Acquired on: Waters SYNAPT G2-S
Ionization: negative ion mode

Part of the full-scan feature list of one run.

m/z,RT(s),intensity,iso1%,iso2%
459.825,22,2.2e2,-,-
169.016,51,8.2e2,-,-
397.002,51,6.9e2,-,-
115.040,51,5.3e2,-,-
234.005,51,4.9e2,-,-
153.030,54,1.3e3,-,-
134.895,54,1.1e3,-,-
151.026,59,8.8e2,-,-
152.895,59,7.9e2,-,-
319.890,59,4.7e2,-,-
196.885,59,3.6e2,-,-
442.004,63,1.3e3,-,-
354.932,63,1.3e3,-,-
229.993,63,1.2e3,-,-
464.964,63,1.2e3,-,-
228.940,63,1.2e3,-,-
213.001,63,1.1e3,-,-
421.004,63,1.0e3,-,-
340.066,63,9.5e2,-,-
370.906,63,6.9e2,-,-
168.890,63,4.9e2,-,-
155.951,63,4.6e2,-,-
188.056,66,1.4e3,-,-
280.988,66,1.2e3,-,-
248.968,66,1.2e3,-,-
292.958,66,1.1e3,-,-
160.061,66,7.8e2,-,-
440.011,66,7.2e2,-,-
281.028,66,6.5e2,-,-
270.959,66,4.8e2,-,-
176.980,71,1.1e3,-,-
338.945,71,9.6e2,-,-
382.099,71,8.2e2,-,-
461.998,71,7.8e2,-,-
254.917,71,6.1e2,-,-
463.016,71,4.8e2,-,-
433.005,71,2.8e2,-,-
190.965,74,1.4e3,-,-
117.019,74,1.3e3,-,-
323.037,74,9.5e2,-,-
168.030,74,7.0e2,-,-
173.082,74,6.7e2,-,-
329.086,74,4.7e2,-,-
187.025,74,4.2e2,-,-
365.071,74,3.8e2,-,-
140.046,79,1.3e3,-,-
183.052,79,1.1e3,-,-
198.040,79,1.1e3,-,-
365.048,79,9.1e2,-,-
257.078,79,7.6e2,-,-
186.929,79,7.1e2,-,-
168.077,79,6.2e2,-,-
251.013,79,5.7e2,-,-
302.974,79,5.0e2,-,-
151.001,79,4.6e2,-,-
314.950,79,4.0e2,-,-
229.119,79,3.0e2,-,-
165.020,79,2.5e2,-,-
392.057,82,1.4e3,-,-
249.061,82,6.9e2,-,-
172.061,82,4.8e2,-,-
254.926,82,4.2e2,-,-
103.040,87,1.3e3,-,-
159.066,87,1.1e3,-,-
152.071,87,8.3e2,-,-
166.013,87,6.7e2,-,-
269.023,87,6.5e2,-,-
171.027,87,5.6e2,-,-
286.984,87,5.4e2,-,-
229.069,87,5.2e2,-,-
269.063,87,5.0e2,-,-
344.038,87,3.4e2,-,-
174.955,91,1.3e3,-,-
232.059,91,9.6e2,-,-
130.966,91,5.4e2,-,-
248.960,91,3.5e2,-,-
401.006,91,3.3e2,-,-
143.035,94,9.0e2,-,-
145.931,94,7.7e2,-,-
112.985,94,6.0e2,-,-
423.074,94,5.3e2,-,-
439.017,94,5.2e2,-,-
235.925,94,4.7e2,-,-
210.038,94,4.7e2,-,-
184.060,94,4.5e2,-,-
206.975,94,3.8e2,-,-
101.941,94,3.5e2,-,-
146.961,94,3.0e2,-,-
164.927,94,2.9e2,-,-
213.087,99,1.3e3,-,-
211.022,99,8.1e2,-,-
422.000,99,2.0e2,-,-
265.091,102,1.3e3,-,-
203.997,107,1.0e3,-,-
234.992,107,8.4e2,-,-
419.154,115,1.3e3,-,-
244.028,115,1.1e3,-,-
419.026,115,1.0e3,-,-
217.071,115,9.6e2,-,-
171.066,115,9.5e2,-,-
218.013,115,9.5e2,-,-
331.101,115,7.8e2,-,-
172.991,115,6.5e2,-,-
273.060,115,6.1e2,-,-
333.081,119,1.2e3,-,-
166.051,119,1.2e3,-,-
403.122,119,1.1e3,-,-
417.103,119,9.8e2,-,-
103.004,119,9.6e2,-,-
157.014,119,7.0e2,-,-
417.139,122,1.2e3,-,-
169.051,122,1.0e3,-,-
199.061,122,9.7e2,-,-
195.030,122,9.3e2,-,-
447.186,127,1.4e3,-,-
241.071,127,8.3e2,-,-
437.107,131,1.3e3,-,-
485.130,131,1.1e3,-,-
445.205,131,1.1e3,-,-
201.076,131,7.3e2,-,-
429.137,136,1.3e3,-,-
333.063,136,1.3e3,-,-
467.117,136,1.0e3,-,-
176.028,139,1.1e3,-,-
251.055,139,9.4e2,-,-
441.137,139,9.1e2,-,-
329.160,144,1.0e3,-,-
209.082,148,1.3e3,-,-
313.038,148,8.6e2,-,-
183.066,151,1.2e3,-,-
331.012,156,1.2e3,-,-
449.106,156,9.7e2,-,-
519.148,156,6.0e2,-,-
411.127,160,1.2e3,-,-
249.076,160,7.3e2,-,-
427.160,160,6.7e2,-,-
227.129,164,1.2e3,-,-
169.086,164,5.2e2,-,-
197.118,168,1.0e3,-,-
429.176,168,8.9e2,-,-
477.102,168,6.9e2,-,-
477.136,168,5.4e2,-,-
483.147,168,5.2e2,-,-
495.145,168,4.8e2,-,-
465.195,173,1.4e3,-,-
131.035,173,1.2e3,-,-
235.060,173,1.1e3,-,-
256.118,180,7.0e2,-,-
497.199,180,3.8e2,-,-
161.024,184,1.3e3,-,-
381.027,184,1.2e3,-,-
453.101,184,1.1e3,-,-
213.112,184,5.8e2,-,-
329.124,188,1.1e3,-,-
147.045,188,1.0e3,-,-
431.222,188,8.4e2,-,-
461.105,188,7.4e2,-,-
315.181,188,6.9e2,-,-
431.097,188,5.3e2,-,-
295.114,188,5.1e2,-,-
509.129,188,3.2e2,-,-
417.178,188,2.8e2,-,-
478.169,193,1.3e3,-,-
285.006,193,1.3e3,-,-
465.138,193,1.1e3,-,-
311.021,193,8.8e2,-,-
291.086,193,7.2e2,-,-
441.103,193,5.4e2,-,-
186.929,193,4.1e2,-,-
357.117,196,1.3e3,-,-
346.132,196,1.2e3,-,-
273.170,196,1.2e3,-,-
399.146,196,9.9e2,-,-
421.112,196,9.7e2,-,-
333.190,196,7.1e2,-,-
181.087,196,6.6e2,-,-
459.176,196,5.5e2,-,-
217.086,196,5.0e2,-,-
461.200,196,2.4e2,-,-
285.133,201,1.3e3,-,-
441.175,201,1.0e3,-,-
507.147,201,9.7e2,-,-
307.117,201,7.6e2,-,-
465.098,201,4.3e2,-,-
493.133,201,3.8e2,-,-
251.091,204,1.3e3,-,-
229.108,204,1.2e3,-,-
431.152,204,1.2e3,-,-
451.157,204,1.1e3,-,-
185.119,204,9.7e2,-,-
151.076,204,6.6e2,-,-
223.061,204,5.7e2,-,-
205.087,204,3.2e2,-,-
304.913,204,2.8e2,-,-
445.192,208,8.3e2,-,-
313.165,208,8.2e2,-,-
315.054,208,5.4e2,-,-
335.145,208,5.4e2,-,-
469.174,208,3.8e2,-,-
275.092,208,3.4e2,-,-
469.135,208,2.9e2,-,-
399.128,213,1.4e3,-,-
385.148,213,1.3e3,-,-
313.038,213,1.2e3,-,-
519.107,213,5.7e2,-,-
405.118,213,5.3e2,-,-
337.127,213,5.0e2,-,-
245.080,213,4.5e2,-,-
400.169,213,3.4e2,-,-
473.201,213,3.3e2,-,-
443.190,213,2.3e2,-,-
355.037,216,1.2e3,-,-
495.184,216,6.4e2,-,-
280.117,216,4.3e2,-,-
237.114,216,4.0e2,-,-
291.123,216,3.4e2,-,-
317.103,216,3.3e2,-,-
225.077,221,1.2e3,-,-
181.124,221,1.0e3,-,-
177.056,221,7.7e2,-,-
403.233,221,5.0e2,-,-
233.082,221,5.0e2,-,-
365.885,221,3.3e2,-,-
445.175,221,3.2e2,-,-
353.030,224,6.9e2,-,-
349.022,224,4.4e2,-,-
254.917,224,3.3e2,-,-
273.077,224,2.7e2,-,-
287.093,229,1.1e3,-,-
199.134,229,9.5e2,-,-
467.117,229,8.8e2,-,-
157.013,229,5.4e2,-,-
407.132,229,4.7e2,-,-
311.022,229,3.4e2,-,-
339.016,229,3.2e2,-,-
291.883,229,2.1e2,-,-
283.118,233,1.4e3,-,-
549.118,233,1.3e3,-,-
387.166,233,1.2e3,-,-
229.144,233,1.0e3,-,-
617.104,233,7.8e2,-,-
248.989,233,7.4e2,-,-
213.113,233,6.7e2,-,-
149.908,233,3.7e2,-,-
211.908,233,3.6e2,-,-
261.076,233,3.5e2,-,-
407.096,233,3.2e2,-,-
497.109,233,2.7e2,-,-
325.056,233,2.3e2,-,-
495.108,236,1.3e3,-,-
293.101,236,6.5e2,-,-
297.131,236,3.7e2,-,-
193.087,241,1.4e3,-,-
201.022,241,6.9e2,-,-
188.008,241,3.1e2,-,-
205.050,244,1.1e3,-,-
341.032,244,9.6e2,-,-
479.116,244,7.6e2,-,-
397.113,244,7.4e2,-,-
167.918,244,3.4e2,-,-
102.957,244,2.3e2,-,-
465.136,249,1.3e3,-,-
121.029,249,8.9e2,-,-
331.078,249,7.8e2,-,-
421.111,249,7.2e2,-,-
242.996,249,5.6e2,-,-
521.125,249,3.2e2,-,-
223.097,249,2.5e2,-,-
437.106,252,1.2e3,-,-
271.027,252,1.1e3,-,-
384.933,252,4.9e2,-,-
520.907,252,2.3e2,-,-
353.034,257,7.8e2,-,-
607.236,257,7.0e2,-,-
301.069,257,4.9e2,-,-
313.164,261,6.3e2,-,-
499.178,261,3.8e2,-,-
387.160,261,3.7e2,-,-
353.086,261,3.7e2,-,-
287.060,261,3.4e2,-,-
237.907,261,2.3e2,-,-
411.126,264,1.2e3,-,-
441.136,264,5.3e2,-,-
471.183,269,1.2e3,-,-
175.074,269,6.4e2,-,-
386.153,269,5.7e2,-,-
439.161,269,4.9e2,-,-
401.076,269,3.8e2,-,-
291.085,269,1.8e2,-,-
417.171,269,1.7e2,-,-
411.201,272,1.4e3,-,-
429.211,272,1.1e3,32,-
339.142,272,6.2e2,-,-
491.081,272,5.9e2,-,-
447.086,272,3.8e2,-,-
285.134,277,1.3e3,-,-
541.260,277,1.1e3,-,-
443.132,277,5.7e2,-,-
277.107,277,3.2e2,-,-
306.918,277,2.9e2,-,-
137.097,281,8.8e2,-,-
305.101,281,4.3e2,-,-
495.145,285,8.4e2,-,-
441.173,285,5.8e2,-,-
313.038,289,1.1e3,-,-
205.050,289,1.8e2,-,-
580.047,292,9.3e2,-,-
100.934,292,2.5e2,-,-
205.086,297,7.8e2,-,-
282.991,297,6.3e2,-,-
146.938,297,3.6e2,-,-
395.043,297,3.4e2,-,-
158.978,297,2.4e2,-,-
297.132,297,2.3e2,-,-
425.216,301,1.0e3,-,-
151.923,301,9.0e2,-,-
378.917,301,7.2e2,-,-
455.152,301,6.3e2,-,-
398.126,301,5.1e2,-,-
452.921,301,4.9e2,-,-
304.913,301,4.0e2,-,-
211.908,301,3.3e2,-,-
186.938,301,2.8e2,-,-
164.928,301,2.4e2,-,-
335.076,305,1.2e3,-,-
427.192,305,7.6e2,-,-
421.114,305,5.4e2,-,-
401.178,305,4.2e2,-,-
455.189,305,4.0e2,-,-
194.905,305,3.7e2,-,-
430.178,305,2.0e2,-,-
304.973,305,1.7e2,-,-
281.079,309,1.3e3,-,-
401.080,309,1.2e3,-,-
181.124,309,1.2e3,-,-
469.066,309,8.6e2,-,-
447.185,309,6.1e2,-,-
521.163,309,2.2e2,-,-
239.092,313,1.2e3,-,-
387.202,313,4.6e2,-,-
186.929,313,4.6e2,-,-
387.238,313,4.6e2,-,-
254.917,313,3.9e2,-,-
271.873,313,3.6e2,-,-
297.900,313,3.4e2,-,-
475.835,313,3.2e2,-,-
588.894,313,3.0e2,-,-
274.883,313,2.6e2,-,-
248.901,313,2.2e2,-,-
188.011,313,1.7e2,-,-
101.941,317,1.1e3,-,-
271.154,317,8.1e2,-,-
289.884,317,7.6e2,-,-
310.930,317,5.6e2,-,-
317.879,317,4.3e2,-,-
407.849,317,3.4e2,-,-
365.886,317,3.0e2,-,-
329.872,317,2.7e2,-,-
203.070,317,2.5e2,-,-
249.964,317,1.5e2,-,-
316.947,320,9.8e2,-,-
525.233,320,4.7e2,-,-
497.238,320,2.2e2,-,-
328.902,320,1.9e2,-,-
342.872,320,1.7e2,-,-
481.242,325,1.2e3,-,-
242.943,325,1.1e3,-,-
146.961,325,9.2e2,-,-
281.150,325,5.7e2,-,-
397.112,325,5.4e2,-,-
507.145,325,5.1e2,-,-
397.858,325,5.1e2,-,-
206.972,325,3.2e2,-,-
371.899,325,2.7e2,-,-
352.853,325,2.7e2,-,-
149.908,325,2.6e2,-,-
209.080,328,1.4e3,-,-
180.973,328,1.1e3,-,-
195.912,328,9.2e2,-,-
243.880,328,6.5e2,-,-
384.934,328,6.0e2,-,-
329.103,328,2.2e2,-,-
114.934,328,2.0e2,-,-
283.049,333,1.2e3,-,-
344.019,333,1.2e3,-,-
269.150,333,9.7e2,-,-
237.052,333,8.7e2,-,-
425.040,333,8.2e2,-,-
385.165,333,8.0e2,-,-
207.930,333,6.1e2,-,-
253.105,333,5.3e2,-,-
194.906,333,5.2e2,-,-
254.926,333,4.8e2,-,-
375.877,333,3.3e2,-,-
111.009,333,2.7e2,-,-
339.870,333,2.1e2,-,-
207.103,337,5.1e2,-,-
473.098,337,2.8e2,-,-
289.106,337,2.8e2,-,-
246.038,337,2.2e2,-,-
